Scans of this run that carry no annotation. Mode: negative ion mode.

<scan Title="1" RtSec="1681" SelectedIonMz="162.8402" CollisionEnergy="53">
<mz_array>55.944 72.085 74.033 102.891 162.840</mz_array>
<intensity_array>0.039 0.043 0.048 0.065 1.000</intensity_array>
</scan>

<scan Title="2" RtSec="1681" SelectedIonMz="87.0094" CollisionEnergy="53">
<mz_array>54.152 57.246 73.056</mz_array>
<intensity_array>0.884 0.947 1.000</intensity_array>
</scan>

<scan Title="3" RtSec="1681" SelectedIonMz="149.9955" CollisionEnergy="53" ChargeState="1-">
<mz_array>51.106 61.235 70.723 104.173 128.794 139.596 145.572 149.996</mz_array>
<intensity_array>0.497 0.502 0.487 0.585 0.575 0.587 0.521 1.000</intensity_array>
</scan>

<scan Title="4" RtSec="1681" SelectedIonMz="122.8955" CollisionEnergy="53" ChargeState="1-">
<mz_array>57.361 60.658 66.505 93.110 114.483</mz_array>
<intensity_array>0.794 0.879 0.785 0.942 1.000</intensity_array>
</scan>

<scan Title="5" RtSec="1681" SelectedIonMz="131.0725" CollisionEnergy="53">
<mz_array>72.935 87.871 93.885 129.042</mz_array>
<intensity_array>0.838 0.896 0.900 1.000</intensity_array>
</scan>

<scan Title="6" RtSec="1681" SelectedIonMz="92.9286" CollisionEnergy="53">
<mz_array>57.264 61.315 61.397 65.014</mz_array>
<intensity_array>0.527 0.571 0.586 1.000</intensity_array>
</scan>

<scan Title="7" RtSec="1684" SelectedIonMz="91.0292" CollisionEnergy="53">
<mz_array>53.254 62.922 91.030</mz_array>
<intensity_array>0.554 0.709 1.000</intensity_array>
</scan>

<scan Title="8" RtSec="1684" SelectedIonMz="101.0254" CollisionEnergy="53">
<mz_array>51.663 52.964 63.090 69.793 73.240 76.316 85.737</mz_array>
<intensity_array>0.862 0.694 0.699 0.853 0.764 1.000 0.791</intensity_array>
</scan>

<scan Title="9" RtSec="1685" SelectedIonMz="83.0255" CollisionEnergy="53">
<mz_array>52.398 58.424 59.200 61.806 67.057 70.321 83.025</mz_array>
<intensity_array>0.307 0.278 0.307 0.315 0.289 0.292 1.000</intensity_array>
</scan>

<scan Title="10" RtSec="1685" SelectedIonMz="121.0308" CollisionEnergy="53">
<mz_array>61.660 80.108 83.123 91.770 102.252 121.031</mz_array>
<intensity_array>0.379 0.346 0.340 0.349 0.337 1.000</intensity_array>
</scan>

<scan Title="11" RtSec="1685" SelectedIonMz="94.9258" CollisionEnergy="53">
<mz_array>51.700 58.353</mz_array>
<intensity_array>0.977 1.000</intensity_array>
</scan>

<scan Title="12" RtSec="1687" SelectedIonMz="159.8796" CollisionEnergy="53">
<mz_array>57.975 99.072 118.038 128.130 141.870 159.880</mz_array>
<intensity_array>0.323 0.271 0.268 0.251 1.000 0.823</intensity_array>
</scan>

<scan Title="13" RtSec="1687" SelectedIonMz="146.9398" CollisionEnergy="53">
<mz_array>59.921 61.988 68.449 69.651 72.856 87.199 89.025 119.336</mz_array>
<intensity_array>0.040 1.000 0.045 0.043 0.043 0.047 0.068 0.041</intensity_array>
</scan>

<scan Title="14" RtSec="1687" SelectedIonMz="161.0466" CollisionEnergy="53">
<mz_array>57.177 81.124 82.287</mz_array>
<intensity_array>0.746 0.913 1.000</intensity_array>
</scan>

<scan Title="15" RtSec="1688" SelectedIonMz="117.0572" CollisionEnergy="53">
<mz_array>54.342 54.638 61.903 73.292 74.410 82.277 89.268 99.927</mz_array>
<intensity_array>0.173 0.182 0.175 0.218 0.158 0.163 0.185 1.000</intensity_array>
</scan>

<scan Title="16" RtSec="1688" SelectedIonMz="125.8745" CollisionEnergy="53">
<mz_array>52.233 89.067 102.060</mz_array>
<intensity_array>0.590 0.779 1.000</intensity_array>
</scan>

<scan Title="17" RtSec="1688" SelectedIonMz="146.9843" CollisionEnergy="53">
<mz_array>53.158 53.545 54.451 60.557 61.988 64.798 68.286 89.025 91.974 110.804</mz_array>
<intensity_array>0.045 0.038 0.039 0.048 1.000 0.040 0.041 0.062 0.063 0.046</intensity_array>
</scan>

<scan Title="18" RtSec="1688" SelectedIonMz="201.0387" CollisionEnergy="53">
<mz_array>50.535 55.015 55.385 59.137 59.428 60.541 61.586 65.444 118.910 120.652 134.585 180.596</mz_array>
<intensity_array>0.763 0.751 0.764 0.761 0.669 0.715 0.648 0.872 0.733 0.781 0.897 1.000</intensity_array>
</scan>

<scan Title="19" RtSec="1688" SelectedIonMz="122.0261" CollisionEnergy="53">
<mz_array>51.454 60.807 61.988 68.677 81.080 118.009</mz_array>
<intensity_array>0.325 0.328 1.000 0.375 0.408 0.401</intensity_array>
</scan>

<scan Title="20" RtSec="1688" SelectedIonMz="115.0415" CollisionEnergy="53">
<mz_array>60.231 60.954 63.111 67.345 76.735 79.202 110.934</mz_array>
<intensity_array>0.759 0.845 0.799 0.891 1.000 0.950 1.000</intensity_array>
</scan>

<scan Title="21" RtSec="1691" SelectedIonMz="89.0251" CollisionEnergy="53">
<mz_array>71.014 87.009 89.025</mz_array>
<intensity_array>0.032 0.021 1.000</intensity_array>
</scan>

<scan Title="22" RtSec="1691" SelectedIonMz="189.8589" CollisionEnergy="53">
<mz_array>61.988 122.071 143.866 161.877 189.859</mz_array>
<intensity_array>1.000 0.091 0.960 0.733 0.114</intensity_array>
</scan>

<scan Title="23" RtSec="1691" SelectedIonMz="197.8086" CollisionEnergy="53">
<mz_array>61.988 69.917 160.844 162.840 174.016 181.845 197.809</mz_array>
<intensity_array>0.072 0.062 0.163 1.000 0.070 0.076 0.497</intensity_array>
</scan>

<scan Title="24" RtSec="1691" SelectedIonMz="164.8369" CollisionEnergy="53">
<mz_array>52.519 55.817 59.080 64.363 67.342 77.239 108.617 112.425 164.838</mz_array>
<intensity_array>0.167 0.143 0.144 0.170 0.157 0.170 0.163 0.253 1.000</intensity_array>
</scan>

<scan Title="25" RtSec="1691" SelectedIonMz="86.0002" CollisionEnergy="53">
<mz_array>68.094 71.381 75.274 86.000</mz_array>
<intensity_array>0.323 0.354 0.286 1.000</intensity_array>
</scan>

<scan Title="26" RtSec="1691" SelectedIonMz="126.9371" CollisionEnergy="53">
<mz_array>52.049 59.485 59.653 71.381 80.959 82.947 83.294</mz_array>
<intensity_array>0.411 0.461 0.429 0.419 0.610 1.000 0.548</intensity_array>
</scan>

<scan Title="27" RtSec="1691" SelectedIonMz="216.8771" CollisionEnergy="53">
<mz_array>61.988 72.004 124.893 161.092 178.804 184.920</mz_array>
<intensity_array>0.994 0.332 1.000 0.399 0.366 0.358</intensity_array>
</scan>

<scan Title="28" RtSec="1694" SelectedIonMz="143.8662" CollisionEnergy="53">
<mz_array>57.677 64.167 70.881 103.531 107.481</mz_array>
<intensity_array>0.785 0.940 0.891 0.920 1.000</intensity_array>
</scan>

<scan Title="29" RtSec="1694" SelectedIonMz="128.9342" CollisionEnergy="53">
<mz_array>58.211 81.490 84.944</mz_array>
<intensity_array>0.636 0.650 1.000</intensity_array>
</scan>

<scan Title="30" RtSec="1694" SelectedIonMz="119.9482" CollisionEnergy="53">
<mz_array>61.020 61.988 73.023 117.863</mz_array>
<intensity_array>0.104 1.000 0.101 0.127</intensity_array>
</scan>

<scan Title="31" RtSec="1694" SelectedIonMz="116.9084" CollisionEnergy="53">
<mz_array>53.680 65.224 90.634 99.927 101.568 110.845</mz_array>
<intensity_array>0.153 0.199 0.214 1.000 0.217 0.213</intensity_array>
</scan>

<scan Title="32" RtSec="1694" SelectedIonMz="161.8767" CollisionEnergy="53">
<mz_array>117.861 124.019 129.080 143.867 161.877</mz_array>
<intensity_array>0.365 0.355 0.376 1.000 0.718</intensity_array>
</scan>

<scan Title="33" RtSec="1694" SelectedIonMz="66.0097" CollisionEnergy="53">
<mz_array>53.984 66.010</mz_array>
<intensity_array>0.058 1.000</intensity_array>
</scan>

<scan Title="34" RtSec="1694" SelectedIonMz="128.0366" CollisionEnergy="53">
<mz_array>74.743 74.903 78.821 85.036 86.814 88.699</mz_array>
<intensity_array>0.829 0.812 1.000 0.815 0.831 0.894</intensity_array>
</scan>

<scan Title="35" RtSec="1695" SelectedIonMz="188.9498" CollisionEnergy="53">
<mz_array>51.124 55.481 61.988 64.627 67.701 75.796 99.592 163.586 178.806</mz_array>
<intensity_array>0.439 0.412 1.000 0.540 0.499 0.440 0.467 0.570 0.510</intensity_array>
</scan>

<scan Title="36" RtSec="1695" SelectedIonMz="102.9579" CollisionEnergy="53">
<mz_array>50.633 57.945 68.221 78.932 94.440</mz_array>
<intensity_array>0.784 0.773 0.925 0.986 1.000</intensity_array>
</scan>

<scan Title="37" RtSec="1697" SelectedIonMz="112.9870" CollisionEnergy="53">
<mz_array>60.647 63.524 68.996 92.820 96.400 112.986</mz_array>
<intensity_array>0.236 0.216 1.000 0.309 0.253 0.284</intensity_array>
</scan>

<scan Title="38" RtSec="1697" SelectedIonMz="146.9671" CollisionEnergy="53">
<mz_array>51.310 59.253 59.536 61.988 73.162 73.480 79.063 86.310 89.025 100.782</mz_array>
<intensity_array>0.043 0.044 0.044 1.000 0.045 0.046 0.048 0.052 0.086 0.048</intensity_array>
</scan>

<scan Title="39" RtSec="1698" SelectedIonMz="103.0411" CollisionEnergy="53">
<mz_array>50.161 52.723 57.414 59.014 70.909 100.854</mz_array>
<intensity_array>0.890 0.654 0.654 1.000 0.774 0.756</intensity_array>
</scan>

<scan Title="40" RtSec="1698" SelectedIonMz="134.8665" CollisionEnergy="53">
<mz_array>54.335 59.102 68.463 104.214 134.867</mz_array>
<intensity_array>0.219 0.282 0.296 0.350 1.000</intensity_array>
</scan>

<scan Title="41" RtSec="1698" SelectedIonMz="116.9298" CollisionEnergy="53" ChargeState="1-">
<mz_array>51.482 70.786 98.128 113.194 114.289</mz_array>
<intensity_array>0.707 0.822 0.981 0.892 1.000</intensity_array>
</scan>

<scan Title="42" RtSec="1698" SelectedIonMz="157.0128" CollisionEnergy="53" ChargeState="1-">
<mz_array>58.523 59.571 60.682 63.282 63.587 68.164 86.997 89.025 121.504 136.475 142.722</mz_array>
<intensity_array>0.283 0.307 0.288 0.320 0.282 0.337 0.367 1.000 0.368 0.343 0.368</intensity_array>
</scan>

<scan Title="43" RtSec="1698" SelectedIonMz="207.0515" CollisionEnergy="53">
<mz_array>85.831 100.761 131.786 147.958 187.916</mz_array>
<intensity_array>0.747 0.779 0.904 0.754 1.000</intensity_array>
</scan>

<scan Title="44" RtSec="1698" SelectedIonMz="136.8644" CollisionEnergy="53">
<mz_array>83.585 85.302 93.036 101.945 104.177 136.864</mz_array>
<intensity_array>0.459 0.465 1.000 0.525 0.470 0.562</intensity_array>
</scan>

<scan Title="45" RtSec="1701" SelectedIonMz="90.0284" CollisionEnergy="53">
<mz_array>61.032 70.959 78.804 79.667 90.029</mz_array>
<intensity_array>0.082 0.074 0.080 0.073 1.000</intensity_array>
</scan>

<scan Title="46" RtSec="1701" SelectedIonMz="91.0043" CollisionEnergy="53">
<mz_array>80.632 82.442 82.546</mz_array>
<intensity_array>1.000 0.893 0.871</intensity_array>
</scan>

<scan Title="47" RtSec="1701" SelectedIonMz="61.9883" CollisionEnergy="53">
<mz_array>61.988</mz_array>
<intensity_array>1.000</intensity_array>
</scan>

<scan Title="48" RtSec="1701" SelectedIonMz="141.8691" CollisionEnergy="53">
<mz_array>58.179 64.545 72.931</mz_array>
<intensity_array>0.865 0.807 1.000</intensity_array>
</scan>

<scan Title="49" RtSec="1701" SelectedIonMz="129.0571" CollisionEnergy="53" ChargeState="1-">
<mz_array>51.226 57.424 86.996</mz_array>
<intensity_array>0.821 0.906 1.000</intensity_array>
</scan>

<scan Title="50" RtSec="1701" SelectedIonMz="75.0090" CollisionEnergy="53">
<mz_array>57.917 62.904 66.939 70.872 71.205 75.009</mz_array>
<intensity_array>0.193 0.217 0.241 0.202 0.197 1.000</intensity_array>
</scan>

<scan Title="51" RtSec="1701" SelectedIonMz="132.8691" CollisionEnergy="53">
<mz_array>76.389 91.482 91.974 95.709 103.603 118.816 132.869</mz_array>
<intensity_array>0.496 0.460 0.664 0.452 0.465 0.467 1.000</intensity_array>
</scan>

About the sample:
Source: Rattus norvegicus
Acquired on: Thermo Q Exactive Orbitrap
Sample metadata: time: 3 weeks treatment; dose: 15 mg/kg/day; treatment: fluoxetine; material: serum; health: chronic social isolation (depression model); group: Chronic social isolation
Title: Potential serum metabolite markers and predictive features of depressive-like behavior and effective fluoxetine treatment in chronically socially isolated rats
